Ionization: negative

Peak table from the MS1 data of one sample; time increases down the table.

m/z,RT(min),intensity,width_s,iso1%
144.878,14.76,2.5e1,9,-
261.811,14.76,7.0e0,8,-
101.934,14.78,1.7e1,8,-
201.884,14.79,2.6e1,13,-
176.853,14.79,1.7e1,13,-
123.962,14.79,8.1e0,8,-
839.480,14.81,1.1e1,7,-
655.406,14.83,2.7e1,10,-
320.737,14.85,1.3e1,9,-
173.889,14.85,8.1e0,9,-
713.156,14.86,2.4e1,8,-
182.927,14.86,1.8e1,7,-
831.481,14.88,1.7e1,9,-
485.266,14.90,2.7e1,16,-
176.849,14.90,2.1e1,9,-
171.888,14.90,9.3e0,10,-
199.847,14.91,2.1e1,5,-
344.844,14.91,1.1e1,15,-
161.890,14.93,2.8e1,11,-
196.895,14.93,1.6e1,13,-
178.836,14.93,1.5e1,9,-
102.930,14.95,1.8e1,12,-
222.850,14.95,1.4e1,19,-
501.118,14.96,1.1e1,10,-
714.169,14.98,2.1e1,8,-
234.863,15.00,1.8e1,17,-
274.784,15.02,1.8e1,7,-
241.851,15.03,2.3e1,10,-
126.902,15.03,1.9e1,20,-
246.854,15.03,1.8e1,17,-
169.873,15.05,1.7e1,8,-
178.880,15.07,1.4e1,12,-
336.791,15.07,1.3e1,7,-
216.846,15.08,1.9e1,6,-
831.468,15.08,1.4e1,6,-
239.864,15.10,1.7e1,10,-
261.813,15.10,1.7e1,10,-
691.528,15.10,1.3e1,7,-
360.720,15.12,2.0e1,6,-
256.815,15.13,2.6e1,14,-
293.170,15.13,1.7e1,17,-
189.853,15.13,1.2e1,11,-
298.806,15.15,1.8e1,10,-
216.850,15.17,2.2e1,34,-
278.976,15.17,1.2e1,12,-
158.933,15.20,1.8e1,23,-
260.815,15.22,2.8e1,14,-
136.890,15.22,2.1e1,18,-
178.937,15.24,1.8e1,13,-
102.961,15.24,1.4e1,6,-
114.931,15.25,2.7e1,63,-
140.896,15.25,2.2e1,49,-
184.885,15.25,1.6e1,16,-
259.809,15.27,2.0e1,8,-
234.867,15.30,2.4e1,12,-
236.864,15.30,2.2e1,10,-
241.859,15.30,1.6e1,6,-
637.134,15.30,1.6e1,4,-
475.142,15.30,1.2e1,10,-
261.805,15.32,2.3e1,11,-
246.811,15.32,1.8e1,12,-
148.896,15.32,1.8e1,12,-
178.884,15.34,1.2e1,7,-
656.387,15.34,1.1e1,7,-
715.146,15.36,1.4e1,6,-
486.262,15.36,1.3e1,10,-
144.919,15.37,2.0e1,9,-
167.871,15.37,1.9e1,17,-
239.864,15.37,1.8e1,7,-
576.069,15.37,1.4e1,9,-
276.775,15.37,9.1e0,10,-
926.208,15.41,2.8e1,7,-
174.855,15.41,2.3e1,8,-
187.882,15.41,1.7e1,14,-
293.165,15.41,1.5e1,12,-
190.880,15.44,2.1e1,30,-
321.777,15.44,1.3e1,8,-
143.893,15.46,2.7e1,29,-
326.184,15.46,1.7e1,9,-
234.862,15.49,2.7e1,10,-
142.886,15.49,2.5e1,10,-
144.922,15.49,1.3e1,9,-
189.878,15.49,1.1e1,6,-
148.897,15.53,1.5e1,15,-
256.815,15.54,2.1e1,8,-
244.855,15.54,2.0e1,10,-
239.869,15.56,1.6e1,7,-
187.885,15.58,1.4e1,16,-
237.863,15.59,2.5e1,9,-
145.894,15.59,1.8e1,37,-
178.938,15.59,9.1e0,12,-
201.849,15.61,1.8e1,14,-
577.058,15.61,1.8e1,8,-
180.834,15.61,1.8e1,15,-
274.778,15.61,1.6e1,8,-
579.066,15.61,1.0e1,11,-
160.928,15.63,1.7e1,27,-
167.870,15.64,1.5e1,11,-
222.846,15.66,1.5e1,7,-
258.805,15.66,1.4e1,7,-
182.982,15.66,1.3e1,26,-
503.132,15.66,1.2e1,8,-
293.168,15.68,1.8e1,10,-
258.814,15.68,1.6e1,14,-
268.776,15.68,1.4e1,12,-
258.977,15.68,1.3e1,11,-
637.129,15.70,1.8e1,16,-
144.919,15.71,1.6e1,9,-
338.793,15.71,1.0e1,6,-
238.856,15.73,2.8e1,9,-
486.271,15.73,1.7e1,12,-
126.901,15.75,2.5e1,41,-
234.864,15.75,2.3e1,9,-
190.883,15.75,1.9e1,21,-
805.629,15.75,1.7e1,7,-
501.133,15.75,1.4e1,5,-
135.889,15.75,1.2e1,6,-
274.784,15.76,1.6e1,14,-
239.861,15.76,1.5e1,9,-
270.776,15.76,1.4e1,9,-
261.808,15.78,1.5e1,11,-
368.969,15.78,1.2e1,10,-
326.177,15.78,1.1e1,9,-
585.356,15.78,8.1e0,8,-
169.982,15.80,1.1e1,10,-
123.899,15.80,8.1e0,13,-
242.863,15.81,2.8e1,13,-
174.860,15.81,2.4e1,6,-
259.809,15.83,2.4e1,20,-
425.096,15.83,1.4e1,13,-
262.807,15.85,1.8e1,27,-
132.920,15.85,1.8e1,9,-
258.973,15.85,1.2e1,5,-
130.990,15.85,9.7e0,15,-
760.586,15.85,8.5e0,7,-
180.834,15.87,1.5e1,10,-
691.506,15.87,1.4e1,7,-
316.769,15.87,1.2e1,9,-
169.978,15.87,1.0e1,10,-
187.879,15.87,7.5e0,8,-
186.880,15.87,7.1e0,9,-
789.168,15.88,1.8e1,8,-
184.858,15.88,1.7e1,9,-
202.855,15.88,1.2e1,9,-
425.347,15.90,1.3e1,7,-
499.355,15.93,2.0e1,5,-
1001.219,15.93,1.1e1,13,-
158.936,15.93,8.1e0,8,-
237.866,15.97,2.2e1,8,-
638.137,15.97,9.4e0,11,-
691.523,15.98,2.4e1,6,-
169.872,15.98,2.3e1,6,-
218.815,15.98,2.2e1,9,-
178.883,15.98,1.1e1,9,-
627.400,15.98,1.0e1,17,-
178.936,15.98,6.1e0,7,-
176.843,16.00,2.1e1,14,-
759.596,16.00,1.2e1,9,-
425.357,16.00,1.1e1,7,-
486.274,16.00,9.0e0,7,-
242.811,16.00,8.5e0,6,-
178.838,16.02,2.8e1,12,-
216.850,16.02,2.6e1,10,-
262.814,16.02,1.8e1,7,-
180.939,16.02,1.0e1,14,-
380.706,16.02,8.1e0,9,-
270.778,16.04,1.3e1,5,-
239.866,16.04,1.2e1,9,-
101.965,16.04,6.4e0,7,-
353.194,16.04,5.6e0,9,-
691.504,16.05,2.0e1,7,-
148.893,16.05,9.1e0,10,-
806.602,16.09,1.5e1,10,-
198.889,16.10,1.8e1,7,-
258.975,16.10,1.5e1,6,-
158.930,16.10,8.5e0,5,-
278.977,16.14,2.7e1,6,-
180.987,16.14,1.0e1,15,-
230.979,16.14,9.1e0,8,-
362.710,16.15,1.2e1,7,-
692.509,16.15,1.1e1,14,-
161.888,16.17,2.6e1,40,-
169.874,16.17,2.1e1,14,-
261.809,16.17,1.0e1,11,-
708.438,16.17,9.1e0,8,-
222.835,16.19,1.8e1,18,-
268.777,16.19,1.1e1,7,-
102.930,16.21,2.2e1,34,-
140.898,16.21,1.0e1,8,-
265.135,16.21,9.1e0,10,-
160.931,16.21,8.1e0,10,-
130.988,16.22,1.0e1,9,-
1003.229,16.24,7.1e0,6,-
202.852,16.26,2.0e1,7,-
283.777,16.26,1.7e1,29,-
270.777,16.26,1.5e1,7,-
197.850,16.26,1.3e1,10,-
167.869,16.26,1.3e1,6,-
502.128,16.26,8.1e0,8,-
228.847,16.27,1.3e1,20,-
299.759,16.29,8.9e0,7,-
154.944,16.29,7.2e0,9,-
142.879,16.31,1.9e1,11,-
362.716,16.32,1.5e1,11,-
246.810,16.32,1.4e1,10,-
425.352,16.32,1.4e1,10,-
501.123,16.32,1.2e1,7,-
318.759,16.32,1.0e1,17,-
428.984,16.32,7.1e0,8,-
517.122,16.34,9.1e0,12,-
907.504,16.34,8.1e0,4,-
265.145,16.34,7.1e0,13,-
336.727,16.36,4.1e0,9,-
116.087,16.38,1.3e1,14,-
180.982,16.38,9.1e0,8,-
471.323,16.38,9.1e0,11,-
140.898,16.38,8.8e0,4,-
484.629,16.38,8.8e0,8,-
399.696,16.38,8.1e0,6,-
304.781,16.38,4.5e0,5,-
667.493,16.39,1.3e1,10,-
518.953,16.39,1.0e1,8,-
156.890,16.41,2.2e1,14,-
425.086,16.41,1.6e1,14,-
160.889,16.43,2.5e1,28,-
483.620,16.43,1.0e1,7,-
116.184,16.44,2.2e1,56,-
132.919,16.44,1.7e1,55,-
245.812,16.44,1.2e1,9,-
681.511,16.44,1.1e1,6,-
386.701,16.44,1.0e1,8,-
202.850,16.48,1.9e1,9,-
240.863,16.48,1.5e1,7,-
145.893,16.48,7.9e0,6,-
270.768,16.49,1.3e1,5,-
246.821,16.49,1.2e1,4,-
791.192,16.49,8.1e0,7,-
655.393,16.51,1.7e1,8,-
146.896,16.51,1.6e1,14,-
399.691,16.51,1.0e1,7,-
159.890,16.53,2.6e1,11,-
807.604,16.53,1.2e1,11,-
237.810,16.53,1.0e1,8,-
239.857,16.53,6.1e0,7,-
451.306,16.55,1.9e1,6,-
158.885,16.55,1.7e1,15,-
486.273,16.55,9.0e0,5,-
760.613,16.55,7.1e0,11,-
142.885,16.56,2.2e1,21,-
501.118,16.56,1.3e1,10,-
806.592,16.58,2.4e1,8,-
236.809,16.58,2.0e1,18,-
789.190,16.58,1.4e1,13,-
185.858,16.58,1.1e1,17,-
763.571,16.58,9.9e0,11,-
695.512,16.58,9.6e0,12,-
101.182,16.58,6.1e0,11,-
927.220,16.60,1.5e1,11,-
143.892,16.60,1.3e1,15,-
759.606,16.61,1.4e1,7,-
135.900,16.61,1.1e1,9,-
168.989,16.61,6.1e0,9,-
655.412,16.63,2.4e1,23,-
164.888,16.63,1.8e1,17,-
805.187,16.63,1.4e1,7,-
299.765,16.63,1.4e1,6,-
167.869,16.63,8.1e0,5,-
130.988,16.65,1.4e1,20,-
593.139,16.66,1.3e1,7,-
180.836,16.66,9.1e0,9,-
202.853,16.68,1.9e1,14,-
234.814,16.70,2.7e1,13,-
384.700,16.70,2.5e1,15,-
176.839,16.70,1.4e1,5,-
179.005,16.70,1.2e1,8,-
258.974,16.72,2.7e1,5,-
691.511,16.72,2.6e1,11,-
136.889,16.72,1.5e1,11,-
645.515,16.72,1.1e1,10,-
656.416,16.72,8.1e0,6,-
283.769,16.73,1.2e1,17,-
469.271,16.73,8.1e0,10,-
169.981,16.75,2.1e1,21,-
381.702,16.77,1.6e1,10,-
261.810,16.77,1.2e1,10,-
692.526,16.78,1.6e1,7,-
198.856,16.78,1.5e1,4,-
197.852,16.78,1.0e1,8,-
294.173,16.80,2.6e1,30,-
144.920,16.80,2.3e1,22,-
383.180,16.80,1.7e1,5,-
180.987,16.80,1.1e1,11,-
143.894,16.80,9.1e0,7,-
502.129,16.80,8.1e0,7,-
468.987,16.80,7.1e0,8,-
237.864,16.80,6.6e0,12,-
669.444,16.80,6.1e0,6,-
286.985,16.82,1.3e1,6,-
637.123,16.82,1.2e1,8,58
169.874,16.83,1.6e1,11,-
222.834,16.83,1.2e1,17,-
270.766,16.83,1.1e1,9,-
339.186,16.83,9.1e0,11,-
1001.224,16.85,1.3e1,7,-
807.593,16.87,2.3e1,8,-
126.899,16.87,2.0e1,9,-
142.882,16.87,1.9e1,20,-
116.090,16.89,8.1e0,9,-
146.890,16.90,1.1e1,5,-
714.157,16.92,2.1e1,12,-
130.989,16.94,1.6e1,18,-
790.197,16.94,1.1e1,6,-
161.885,16.95,2.0e1,35,-
176.839,16.97,2.7e1,7,-
258.973,16.97,2.3e1,5,-
102.927,16.97,1.9e1,22,-
805.187,16.97,1.7e1,12,-
190.885,16.97,9.1e0,7,-
203.852,16.97,5.4e0,8,-
180.832,16.99,2.6e1,5,-
759.596,16.99,2.5e1,19,-
116.183,16.99,2.5e1,10,-
167.872,16.99,2.4e1,16,-
164.889,16.99,2.3e1,7,-
156.891,16.99,2.2e1,6,-
158.887,16.99,2.1e1,6,-
146.895,16.99,1.8e1,5,-
265.138,16.99,1.5e1,15,-
143.892,16.99,1.4e1,8,-
947.176,16.99,1.1e1,5,-
641.371,16.99,1.1e1,10,-
568.963,16.99,8.1e0,8,-
425.087,17.00,2.2e1,22,-
136.887,17.00,1.0e1,9,-
325.177,17.02,2.7e1,16,-
383.703,17.02,2.2e1,7,-
397.213,17.02,2.0e1,9,-
114.930,17.02,1.7e1,22,-
135.898,17.02,1.2e1,5,-
144.918,17.04,2.6e1,5,-
452.397,17.04,2.3e1,7,-
234.810,17.04,2.0e1,14,-
125.926,17.04,1.5e1,19,-
180.838,17.04,1.4e1,12,-
146.957,17.04,1.0e1,6,-
259.810,17.04,7.1e0,7,-
383.692,17.06,2.8e1,9,-
258.976,17.06,2.6e1,9,-
294.177,17.06,2.5e1,17,-
646.511,17.07,9.1e0,10,-
502.123,17.07,6.1e0,8,-
763.570,17.09,1.9e1,18,-
791.159,17.09,8.1e0,5,-
169.978,17.11,2.3e1,6,-
290.979,17.11,1.2e1,10,-
202.849,17.11,1.0e1,9,-
330.964,17.11,8.1e0,7,-
218.820,17.12,2.1e1,9,-
268.982,17.12,9.1e0,8,-
723.560,17.12,7.9e0,11,-
790.192,17.14,1.1e1,6,-
1002.228,17.16,1.0e1,10,-
760.595,17.17,2.0e1,16,-
637.137,17.17,1.7e1,8,-
486.270,17.17,1.4e1,10,-
478.967,17.17,8.7e0,6,-
136.889,17.19,1.3e1,13,-
715.164,17.21,1.2e1,14,-
142.879,17.23,1.8e1,22,-
268.775,17.23,1.5e1,16,-
656.414,17.23,1.4e1,11,-
218.824,17.23,1.3e1,6,-
486.262,17.23,1.1e1,13,-
292.975,17.23,7.1e0,16,-
337.184,17.23,7.1e0,7,-
692.517,17.24,2.1e1,44,-
100.964,17.24,1.7e1,16,-
437.330,17.24,5.1e0,9,-
169.981,17.26,2.6e1,36,-
178.833,17.26,2.1e1,8,-
283.772,17.26,9.1e0,11,-
146.897,17.26,7.7e0,7,-
789.186,17.28,1.7e1,9,-
368.964,17.28,1.6e1,19,-
681.499,17.29,2.0e1,14,-
805.172,17.29,1.6e1,8,-
339.187,17.29,8.1e0,16,-
180.836,17.31,1.8e1,11,-
1001.220,17.31,1.7e1,10,-
501.118,17.34,2.1e1,12,-
761.602,17.34,1.3e1,14,-
791.185,17.34,9.1e0,9,-
176.835,17.36,1.7e1,8,-
594.170,17.36,6.1e0,7,-
236.804,17.36,6.1e0,8,-
140.900,17.36,6.1e0,6,-
168.983,17.38,1.3e1,5,-
777.571,17.38,4.1e0,7,-
201.851,17.40,2.5e1,15,-
667.503,17.43,2.7e1,7,-
